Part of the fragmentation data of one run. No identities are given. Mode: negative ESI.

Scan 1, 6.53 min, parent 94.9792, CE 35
Mz 76.9686 Int 100.0 / Mz 94.9792 Int 71.4

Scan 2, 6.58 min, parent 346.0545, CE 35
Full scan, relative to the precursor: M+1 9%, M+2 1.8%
Mz 78.9576 Int 100.0 / Mz 96.9682 Int 36.6 / Mz 134.0458 Int 15.7 / Mz 138.9786 Int 2.3 / Mz 150.9787 Int 4.7 / Mz 211.0003 Int 2.4 / Mz 346.0544 Int 3.5

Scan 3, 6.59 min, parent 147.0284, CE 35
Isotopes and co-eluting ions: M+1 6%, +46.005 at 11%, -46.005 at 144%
Mz 59.0125 Int 52.8 / Mz 71.0124 Int 53.6 / Mz 72.9914 Int 39.1 / Mz 75.0072 Int 55.1 / Mz 79.9099 Int 19.3 / Mz 85.0278 Int 32.4 / Mz 87.0073 Int 44.9 / Mz 89.0230 Int 25.3 / Mz 101.0230 Int 16.9 / Mz 111.0071 Int 17.0 / Mz 117.0177 Int 18.8 / Mz 129.0178 Int 48.4 / Mz 147.0283 Int 100.0

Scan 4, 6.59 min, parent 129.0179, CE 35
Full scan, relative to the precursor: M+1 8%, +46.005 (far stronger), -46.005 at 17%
Mz 50.9825 Int 46.8 / Mz 52.4998 Int 46.9 / Mz 65.0132 Int 100.0 / Mz 68.1906 Int 51.0 / Mz 85.1815 Int 60.1 / Mz 111.4995 Int 70.0 / Mz 117.0692 Int 64.7

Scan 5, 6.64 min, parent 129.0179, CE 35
Mz 59.9838 Int 5.6 / Mz 70.0285 Int 32.9 / Mz 71.0125 Int 8.5 / Mz 71.0236 Int 10.2 / Mz 72.0077 Int 11.4 / Mz 87.0437 Int 6.8 / Mz 95.0235 Int 16.9 / Mz 111.0185 Int 5.1 / Mz 113.0342 Int 62.5 / Mz 114.0182 Int 100.0

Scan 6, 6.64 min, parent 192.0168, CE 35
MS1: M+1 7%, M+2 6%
Mz 50.1111 Int 32.8 / Mz 56.2017 Int 36.8 / Mz 59.7625 Int 32.2 / Mz 62.8571 Int 38.4 / Mz 71.0124 Int 43.2 / Mz 73.7414 Int 48.1 / Mz 78.9575 Int 100.0 / Mz 112.6611 Int 40.7 / Mz 113.0226 Int 46.5 / Mz 121.7978 Int 45.1

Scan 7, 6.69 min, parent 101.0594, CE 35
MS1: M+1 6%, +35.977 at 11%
Mz 50.5319 Int 59.6 / Mz 56.1949 Int 49.9 / Mz 57.7452 Int 60.9 / Mz 62.8882 Int 58.2 / Mz 71.0350 Int 70.6 / Mz 72.8553 Int 57.2 / Mz 82.8284 Int 62.8 / Mz 91.1859 Int 100.0

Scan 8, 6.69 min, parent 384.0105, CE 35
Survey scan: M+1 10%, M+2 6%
Mz 78.9576 Int 20.2 / Mz 96.9682 Int 2.7 / Mz 134.0458 Int 100.0 / Mz 138.9787 Int 4.2 / Mz 192.9895 Int 3.5

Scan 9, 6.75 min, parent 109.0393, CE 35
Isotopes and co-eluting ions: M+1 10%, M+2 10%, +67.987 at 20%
Mz 65.9898 Int 11.1 / Mz 73.3859 Int 11.6 / Mz 75.8943 Int 12.2 / Mz 83.0124 Int 100.0 / Mz 87.2320 Int 12.3 / Mz 93.2532 Int 11.3

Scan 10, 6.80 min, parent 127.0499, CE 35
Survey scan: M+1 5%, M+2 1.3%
Mz 57.0331 Int 11.9 / Mz 58.9925 Int 100.0 / Mz 67.0175 Int 35.7 / Mz 68.9943 Int 84.1 / Mz 71.0123 Int 10.5 / Mz 72.9682 Int 4.9 / Mz 72.9917 Int 6.9 / Mz 83.0124 Int 8.2 / Mz 85.0280 Int 15.4 / Mz 111.0439 Int 4.5

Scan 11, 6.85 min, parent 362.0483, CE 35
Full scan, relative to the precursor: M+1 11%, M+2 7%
Mz 74.0233 Int 2.0 / Mz 87.0073 Int 7.6 / Mz 88.0389 Int 2.3 / Mz 116.0339 Int 100.0 / Mz 223.9957 Int 2.1

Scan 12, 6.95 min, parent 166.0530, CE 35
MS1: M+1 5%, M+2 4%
Mz 79.9559 Int 39.4 / Mz 80.9636 Int 4.2 / Mz 136.0058 Int 0.8 / Mz 166.0530 Int 100.0

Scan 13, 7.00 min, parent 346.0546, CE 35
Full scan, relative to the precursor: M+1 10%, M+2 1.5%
Mz 78.9576 Int 100.0 / Mz 96.9682 Int 35.6 / Mz 134.0457 Int 16.0 / Mz 138.9784 Int 2.4 / Mz 150.9788 Int 4.6 / Mz 192.9898 Int 2.1 / Mz 211.0003 Int 2.3 / Mz 346.0547 Int 3.4

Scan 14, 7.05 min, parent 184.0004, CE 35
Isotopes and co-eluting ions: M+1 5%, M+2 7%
Mz 100.0390 Int 5.0 / Mz 165.9898 Int 2.7 / Mz 166.9923 Int 0.6 / Mz 184.0005 Int 100.0

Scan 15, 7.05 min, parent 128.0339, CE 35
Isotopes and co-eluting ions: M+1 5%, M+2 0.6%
Mz 82.0284 Int 2.9 / Mz 128.0340 Int 100.0

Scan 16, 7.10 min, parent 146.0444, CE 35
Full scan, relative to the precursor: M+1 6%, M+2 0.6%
Mz 102.0546 Int 100.0 / Mz 128.0339 Int 51.3 / Mz 146.0444 Int 39.2

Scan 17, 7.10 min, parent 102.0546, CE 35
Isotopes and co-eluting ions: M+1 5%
Mz 72.0077 Int 100.0 / Mz 74.0233 Int 96.3

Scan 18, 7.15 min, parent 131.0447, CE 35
Mz 78.9576 Int 54.2 / Mz 104.0651 Int 37.0 / Mz 106.0393 Int 36.9 / Mz 115.0020 Int 45.4 / Mz 115.9194 Int 100.0 / Mz 128.9275 Int 35.4

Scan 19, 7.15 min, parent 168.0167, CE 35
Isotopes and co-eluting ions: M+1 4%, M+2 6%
Mz 81.9516 Int 3.7 / Mz 86.0233 Int 4.5 / Mz 88.0390 Int 100.0 / Mz 98.0234 Int 2.1 / Mz 100.0391 Int 29.0 / Mz 140.0318 Int 6.0 / Mz 168.0164 Int 9.2

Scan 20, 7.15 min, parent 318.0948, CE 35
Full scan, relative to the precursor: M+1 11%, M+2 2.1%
Mz 60.9918 Int 23.7 / Mz 78.9576 Int 48.3 / Mz 88.0392 Int 2.2 / Mz 96.9681 Int 11.0 / Mz 122.9838 Int 4.8 / Mz 124.9995 Int 41.2 / Mz 152.9945 Int 28.8 / Mz 167.0105 Int 3.9 / Mz 171.0052 Int 100.0 / Mz 181.0254 Int 6.0 / Mz 182.0575 Int 15.2 / Mz 197.0208 Int 26.2 / Mz 226.0481 Int 12.1 / Mz 256.0943 Int 3.3

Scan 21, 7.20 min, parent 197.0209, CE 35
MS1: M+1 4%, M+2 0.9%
Mz 78.9576 Int 44.7 / Mz 96.9682 Int 3.7 / Mz 122.9839 Int 35.1 / Mz 152.9944 Int 100.0 / Mz 197.0207 Int 12.9

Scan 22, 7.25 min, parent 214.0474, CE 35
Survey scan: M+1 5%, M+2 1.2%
Mz 78.9576 Int 69.3 / Mz 140.0103 Int 100.0 / Mz 152.9944 Int 23.2 / Mz 214.0475 Int 34.7

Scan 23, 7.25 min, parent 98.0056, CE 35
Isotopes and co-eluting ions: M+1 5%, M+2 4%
Mz 57.9743 Int 13.6 / Mz 64.0178 Int 2.0 / Mz 66.0334 Int 1.1 / Mz 70.9946 Int 1.1 / Mz 81.9604 Int 0.6 / Mz 98.0056 Int 100.0

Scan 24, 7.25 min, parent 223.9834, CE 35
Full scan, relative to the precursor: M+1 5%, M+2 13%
Mz 78.9578 Int 2.1 / Mz 88.0389 Int 38.2 / Mz 100.0389 Int 3.8 / Mz 166.0530 Int 2.5 / Mz 168.0166 Int 100.0 / Mz 168.0271 Int 38.7 / Mz 184.0004 Int 6.8 / Mz 186.0273 Int 37.9 / Mz 204.0381 Int 5.6 / Mz 212.0066 Int 3.6

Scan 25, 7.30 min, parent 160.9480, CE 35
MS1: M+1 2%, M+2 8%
Mz 57.0331 Int 2.1 / Mz 60.9917 Int 100.0 / Mz 71.0123 Int 3.3 / Mz 72.9683 Int 46.3 / Mz 85.0282 Int 3.8 / Mz 95.9843 Int 22.1 / Mz 99.0437 Int 4.9 / Mz 116.9581 Int 13.3 / Mz 117.0734 Int 2.2

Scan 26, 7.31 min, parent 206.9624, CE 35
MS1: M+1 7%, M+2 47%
Mz 57.9743 Int 2.9 / Mz 78.9576 Int 5.1 / Mz 124.0087 Int 100.0 / Mz 125.9879 Int 4.3 / Mz 155.9989 Int 2.2 / Mz 194.9625 Int 6.6

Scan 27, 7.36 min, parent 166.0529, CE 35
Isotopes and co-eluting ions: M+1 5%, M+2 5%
Mz 78.9575 Int 1.1 / Mz 79.9559 Int 39.2 / Mz 80.9637 Int 3.3 / Mz 166.0530 Int 100.0

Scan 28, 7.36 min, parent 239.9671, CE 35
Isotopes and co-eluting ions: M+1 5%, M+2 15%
Mz 184.0005 Int 100.0

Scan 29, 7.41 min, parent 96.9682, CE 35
Mz 78.9576 Int 100.0 / Mz 96.9682 Int 18.2

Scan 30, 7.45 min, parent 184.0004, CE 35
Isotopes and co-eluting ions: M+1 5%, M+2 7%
Mz 80.9619 Int 0.8 / Mz 99.0071 Int 1.0 / Mz 100.0389 Int 6.4 / Mz 128.0339 Int 0.9 / Mz 165.9898 Int 3.4 / Mz 184.0005 Int 100.0

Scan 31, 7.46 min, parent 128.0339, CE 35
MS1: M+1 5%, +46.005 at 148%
Mz 82.0285 Int 2.7 / Mz 84.0439 Int 1.1 / Mz 89.9047 Int 1.0 / Mz 98.8757 Int 1.1 / Mz 128.0339 Int 100.0

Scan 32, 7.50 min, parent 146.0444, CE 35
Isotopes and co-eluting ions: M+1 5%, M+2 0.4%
Mz 102.0546 Int 100.0 / Mz 128.0339 Int 51.0 / Mz 146.0445 Int 36.0

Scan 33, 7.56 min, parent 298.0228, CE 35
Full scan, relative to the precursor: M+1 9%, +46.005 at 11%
Mz 78.9576 Int 100.0 / Mz 96.9681 Int 10.0

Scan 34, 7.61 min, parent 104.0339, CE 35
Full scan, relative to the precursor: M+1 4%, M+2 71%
Mz 50.6757 Int 2.7 / Mz 52.4392 Int 2.8 / Mz 53.6392 Int 2.9 / Mz 72.0077 Int 96.1 / Mz 74.0233 Int 100.0 / Mz 86.2904 Int 3.4 / Mz 94.3657 Int 3.4 / Mz 95.3713 Int 3.4 / Mz 99.6854 Int 3.4 / Mz 101.1679 Int 3.2 / Mz 104.0339 Int 60.6

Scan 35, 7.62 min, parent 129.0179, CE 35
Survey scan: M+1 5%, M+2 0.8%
Mz 54.0079 Int 12.0 / Mz 63.9982 Int 11.9 / Mz 67.0483 Int 10.6 / Mz 87.0436 Int 100.0 / Mz 113.0346 Int 19.4 / Mz 114.0183 Int 62.0

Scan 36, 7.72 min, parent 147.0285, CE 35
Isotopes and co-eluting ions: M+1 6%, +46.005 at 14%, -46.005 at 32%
Mz 51.0090 Int 45.9 / Mz 71.0123 Int 75.3 / Mz 78.8915 Int 51.7 / Mz 78.9577 Int 100.0 / Mz 79.9559 Int 67.7 / Mz 106.0396 Int 63.1

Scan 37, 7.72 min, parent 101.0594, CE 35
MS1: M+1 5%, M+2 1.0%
Mz 57.1637 Int 58.0 / Mz 59.0123 Int 100.0 / Mz 60.1454 Int 63.1 / Mz 66.8432 Int 58.3 / Mz 69.3563 Int 60.0 / Mz 70.6063 Int 66.3 / Mz 74.7994 Int 60.2 / Mz 85.3336 Int 57.1

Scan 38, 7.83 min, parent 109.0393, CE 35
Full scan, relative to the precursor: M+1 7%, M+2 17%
Mz 57.0516 Int 9.3 / Mz 62.0451 Int 8.9 / Mz 78.9576 Int 100.0 / Mz 83.0123 Int 39.7

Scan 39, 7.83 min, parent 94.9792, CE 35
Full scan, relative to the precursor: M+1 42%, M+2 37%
Mz 76.9686 Int 100.0 / Mz 94.9792 Int 63.6

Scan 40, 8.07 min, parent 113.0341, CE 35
Mz 57.0331 Int 10.1 / Mz 68.9943 Int 100.0 / Mz 69.0331 Int 19.4 / Mz 71.0123 Int 14.5 / Mz 84.0202 Int 20.9 / Mz 85.0280 Int 96.3 / Mz 113.0340 Int 46.5

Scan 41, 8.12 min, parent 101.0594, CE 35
Mz 57.0332 Int 100.0 / Mz 59.0125 Int 64.0 / Mz 78.9577 Int 76.2 / Mz 85.0281 Int 27.8

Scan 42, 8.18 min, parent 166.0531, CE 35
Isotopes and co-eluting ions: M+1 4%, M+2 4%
Mz 79.9559 Int 39.0 / Mz 80.9638 Int 2.8 / Mz 166.0531 Int 100.0

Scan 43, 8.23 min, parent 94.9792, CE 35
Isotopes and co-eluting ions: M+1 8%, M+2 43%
Mz 76.9686 Int 100.0 / Mz 94.9792 Int 62.2

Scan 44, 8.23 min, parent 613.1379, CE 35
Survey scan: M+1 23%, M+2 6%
Mz 78.9576 Int 100.0 / Mz 96.9682 Int 56.9 / Mz 138.9786 Int 6.4 / Mz 150.9786 Int 3.7 / Mz 181.0605 Int 2.7 / Mz 210.9998 Int 7.4 / Mz 279.0386 Int 4.8 / Mz 322.0436 Int 59.9

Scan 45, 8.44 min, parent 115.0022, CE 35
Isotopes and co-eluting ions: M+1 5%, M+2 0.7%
Mz 71.0124 Int 100.0 / Mz 115.0023 Int 11.6

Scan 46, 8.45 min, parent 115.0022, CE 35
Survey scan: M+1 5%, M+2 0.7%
Mz 54.0776 Int 4.3 / Mz 60.9917 Int 100.0 / Mz 71.0124 Int 11.9 / Mz 72.9683 Int 21.4 / Mz 73.0280 Int 67.5 / Mz 95.9842 Int 15.4 / Mz 99.9242 Int 22.6

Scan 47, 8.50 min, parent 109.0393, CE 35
Mz 56.3414 Int 49.2 / Mz 59.3143 Int 42.2 / Mz 72.8826 Int 40.2 / Mz 78.9576 Int 100.0 / Mz 83.0130 Int 49.8

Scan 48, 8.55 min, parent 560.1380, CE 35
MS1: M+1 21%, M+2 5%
Mz 96.0078 Int 27.6 / Mz 96.9586 Int 22.2 / Mz 99.0552 Int 8.7 / Mz 113.0342 Int 100.0 / Mz 138.9684 Int 5.4 / Mz 153.0650 Int 6.7 / Mz 179.0450 Int 32.6 / Mz 196.0716 Int 99.9 / Mz 197.0552 Int 10.9 / Mz 205.0705 Int 16.6 / Mz 214.0822 Int 84.0 / Mz 225.0067 Int 67.2 / Mz 285.0281 Int 14.2 / Mz 345.0482 Int 36.8 / Mz 348.1283 Int 14.4 / Mz 431.8596 Int 6.6 / Mz 445.1080 Int 7.0 / Mz 462.1727 Int 9.2

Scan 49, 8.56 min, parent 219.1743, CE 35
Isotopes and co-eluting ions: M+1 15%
Mz 78.9577 Int 0.9 / Mz 96.9686 Int 1.0 / Mz 98.9727 Int 0.9 / Mz 122.9055 Int 1.0 / Mz 166.8492 Int 1.0 / Mz 219.1745 Int 100.0

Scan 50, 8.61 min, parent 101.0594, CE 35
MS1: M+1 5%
Mz 55.7254 Int 83.6 / Mz 69.0919 Int 97.1 / Mz 79.7711 Int 92.8 / Mz 84.9007 Int 93.2 / Mz 86.7159 Int 100.0 / Mz 92.4340 Int 83.1

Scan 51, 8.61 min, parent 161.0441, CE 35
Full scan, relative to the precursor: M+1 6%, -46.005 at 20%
Mz 51.8946 Int 11.6 / Mz 56.9943 Int 17.3 / Mz 61.9595 Int 15.1 / Mz 71.0126 Int 16.8 / Mz 83.1104 Int 13.5 / Mz 96.9647 Int 100.0 / Mz 101.0232 Int 17.6 / Mz 122.9662 Int 37.1 / Mz 140.9766 Int 32.0

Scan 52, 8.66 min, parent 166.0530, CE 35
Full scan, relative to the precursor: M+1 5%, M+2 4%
Mz 79.9559 Int 37.9 / Mz 80.9637 Int 3.0 / Mz 166.0531 Int 100.0

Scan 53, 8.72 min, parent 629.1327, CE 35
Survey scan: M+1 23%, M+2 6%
Mz 78.9576 Int 100.0 / Mz 96.9682 Int 58.2 / Mz 138.9788 Int 5.8 / Mz 150.9789 Int 4.6 / Mz 181.0603 Int 2.1 / Mz 210.9998 Int 7.2 / Mz 279.0373 Int 2.2 / Mz 322.0437 Int 66.6 / Mz 322.0824 Int 2.5

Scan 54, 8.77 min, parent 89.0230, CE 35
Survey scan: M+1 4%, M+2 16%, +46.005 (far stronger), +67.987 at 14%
Mz 59.0125 Int 5.4 / Mz 71.0124 Int 3.9 / Mz 71.0342 Int 2.0 / Mz 89.0230 Int 100.0

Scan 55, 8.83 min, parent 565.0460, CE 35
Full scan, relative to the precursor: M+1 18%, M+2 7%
Mz 78.9576 Int 100.0 / Mz 96.9682 Int 60.2 / Mz 111.0186 Int 11.6 / Mz 138.9786 Int 6.0 / Mz 150.9786 Int 6.8 / Mz 158.9241 Int 18.4 / Mz 176.9352 Int 3.3 / Mz 192.9888 Int 4.6 / Mz 211.0004 Int 17.2 / Mz 241.0110 Int 24.6 / Mz 272.9567 Int 18.4 / Mz 280.0228 Int 9.5 / Mz 305.0166 Int 5.5 / Mz 320.9775 Int 6.9 / Mz 323.0279 Int 52.7 / Mz 384.9838 Int 12.7

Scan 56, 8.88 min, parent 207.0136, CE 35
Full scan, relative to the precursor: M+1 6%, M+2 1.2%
Mz 71.0125 Int 3.9 / Mz 72.9918 Int 3.5 / Mz 73.0281 Int 2.2 / Mz 75.0073 Int 30.4 / Mz 89.0229 Int 8.1 / Mz 117.0178 Int 3.1 / Mz 135.0285 Int 100.0

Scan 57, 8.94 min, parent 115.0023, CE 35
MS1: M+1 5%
Mz 61.9773 Int 3.8 / Mz 71.0124 Int 100.0 / Mz 71.0487 Int 18.2 / Mz 77.0503 Int 3.6 / Mz 98.8624 Int 4.5 / Mz 110.8907 Int 4.2 / Mz 115.0022 Int 13.4

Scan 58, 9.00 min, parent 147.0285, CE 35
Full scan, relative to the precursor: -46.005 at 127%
Mz 57.0332 Int 32.7 / Mz 59.0125 Int 36.8 / Mz 71.0122 Int 30.7 / Mz 75.0073 Int 39.6 / Mz 85.0279 Int 76.6 / Mz 85.9139 Int 24.1 / Mz 87.0073 Int 92.3 / Mz 95.0971 Int 26.2 / Mz 95.1035 Int 29.5 / Mz 101.0233 Int 37.5 / Mz 121.0430 Int 27.8 / Mz 129.0178 Int 75.0 / Mz 147.0285 Int 100.0

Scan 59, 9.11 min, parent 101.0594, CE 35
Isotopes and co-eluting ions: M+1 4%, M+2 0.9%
Mz 59.0125 Int 100.0 / Mz 91.1842 Int 73.2

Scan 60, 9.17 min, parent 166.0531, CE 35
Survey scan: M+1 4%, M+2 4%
Mz 79.9559 Int 37.0 / Mz 80.9637 Int 2.8 / Mz 166.0530 Int 100.0

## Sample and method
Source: Mus musculus
Instrument: Thermo Q Exactive Orbitrap
Method: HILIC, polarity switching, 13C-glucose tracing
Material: placenta
Genotype: wild type
Sample: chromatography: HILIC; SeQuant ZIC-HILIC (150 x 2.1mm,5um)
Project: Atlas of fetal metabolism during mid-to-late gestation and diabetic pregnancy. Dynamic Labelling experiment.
